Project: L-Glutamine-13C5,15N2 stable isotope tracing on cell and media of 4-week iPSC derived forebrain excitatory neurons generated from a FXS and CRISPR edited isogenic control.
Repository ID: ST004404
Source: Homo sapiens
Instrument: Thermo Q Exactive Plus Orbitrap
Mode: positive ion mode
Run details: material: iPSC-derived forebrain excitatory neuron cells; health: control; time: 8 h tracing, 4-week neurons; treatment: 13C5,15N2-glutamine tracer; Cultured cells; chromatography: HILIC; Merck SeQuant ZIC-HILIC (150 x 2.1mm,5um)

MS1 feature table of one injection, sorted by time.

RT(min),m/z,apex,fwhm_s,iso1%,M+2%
9.77,139.018,7.1e5,72,-,-
9.77,120.973,1.4e5,32,-,-
9.77,202.922,9.7e4,13,-,-
9.77,82.014,8.6e4,78,-,-
9.77,186.961,6.4e4,72,-,-
9.77,202.918,3.5e4,22,-,-
9.79,155.154,3.9e5,6,-,-
9.79,162.113,3.5e5,9,-,-
9.79,156.991,3.0e5,6,-,-
9.79,158.154,3.0e5,108,-,-
9.79,144.928,3.0e5,30,-,-
9.79,104.100,2.5e5,9,-,-
9.79,186.944,2.2e5,26,-,-
9.79,132.077,1.7e5,12,-,-
9.79,234.918,1.6e5,6,-,-
9.79,168.946,1.4e5,17,-,-
9.79,108.056,1.4e5,9,-,-
9.79,182.081,1.3e5,7,-,-
9.79,199.108,8.7e4,90,-,-
9.79,165.071,8.2e4,98,-,-
9.79,153.077,7.3e4,16,-,-
9.79,150.058,7.1e4,27,-,-
9.79,159.077,6.9e4,13,-,-
9.79,522.203,6.8e4,23,-,-
9.79,179.093,6.5e4,48,-,-
9.79,192.138,5.8e4,13,-,-
9.79,133.076,5.8e4,62,-,-
9.79,188.107,4.6e4,27,-,-
9.82,139.123,8.0e5,25,-,-
9.82,96.081,6.3e5,35,-,-
9.82,122.097,8.7e4,14,-,-
9.82,163.112,8.7e4,12,-,-
9.82,164.930,8.2e4,12,-,-
9.82,127.050,7.2e4,39,-,-
9.82,104.037,3.6e4,25,-,-
9.84,142.948,8.8e4,20,-,-
9.84,95.086,7.7e4,38,-,-
9.84,476.200,7.6e4,27,-,-
9.84,128.144,6.4e4,151,-,-
9.84,286.238,6.4e4,24,-,-
9.84,175.098,5.4e4,16,-,-
9.84,300.646,5.0e4,13,-,-
9.86,381.135,4.5e5,11,-,-
9.86,94.066,3.1e5,17,-,-
9.86,143.082,2.1e5,100,-,-
9.86,381.123,1.5e5,12,-,-
9.86,148.087,1.1e5,30,-,-
9.86,122.067,9.4e4,16,-,-
9.86,156.113,8.8e4,10,-,-
9.86,84.056,6.3e4,29,-,-
9.86,84.064,4.8e4,23,-,-
9.89,115.087,6.8e5,20,-,-
9.89,70.066,5.8e5,19,-,-
9.89,140.082,4.4e5,74,-,-
9.89,375.128,2.2e5,11,-,-
9.89,340.180,1.9e5,14,-,-
9.89,337.211,1.7e5,11,-,-
9.89,695.318,1.7e5,9,-,-
9.89,337.139,1.1e5,11,-,-
9.89,259.190,1.0e5,126,-,-
9.89,673.335,9.5e4,9,-,-
9.89,294.185,7.9e4,9,-,-
9.89,236.164,7.7e4,13,-,-
9.89,183.113,6.9e4,23,-,-
9.89,265.083,6.5e4,11,-,-
9.89,239.128,6.1e4,13,-,-
9.91,341.165,1.1e5,7,-,-
9.91,239.111,5.5e4,9,-,-
9.94,441.145,5.6e5,14,-,-
9.94,363.168,5.5e5,13,-,-
9.94,163.098,3.5e5,29,-,-
9.94,84.292,3.3e5,13,-,-
9.94,319.161,2.3e5,14,-,-
9.94,123.069,2.0e5,10,-,-
9.94,415.149,1.5e5,11,-,-
9.94,114.103,1.5e5,13,-,-
9.94,362.171,1.3e5,11,-,-
9.94,667.310,1.3e5,10,-,-
9.94,126.037,8.4e4,14,-,-
9.94,369.093,7.6e4,17,-,-
9.96,112.087,8.1e5,7,-,-
9.96,548.260,7.6e5,16,26,-
9.96,293.182,7.6e5,11,-,-
9.96,173.140,7.5e5,14,-,-
9.96,266.109,5.8e5,24,-,-
9.96,139.098,5.4e5,27,-,-
9.96,283.122,2.3e5,23,-,-
9.96,327.162,2.1e5,6,-,-
9.96,172.097,2.1e5,17,-,-
9.96,558.280,1.7e5,16,-,-
9.96,386.206,1.6e5,14,-,-
9.96,257.161,1.6e5,11,-,-
9.96,440.149,1.5e5,14,-,-
9.96,212.128,1.4e5,17,-,-
9.96,515.183,1.2e5,14,-,-
9.96,172.170,1.0e5,46,-,-
9.96,509.175,9.6e4,13,-,-
9.96,453.343,7.9e4,33,-,-
9.96,188.129,7.7e4,75,-,-
9.96,335.162,6.4e4,7,-,-
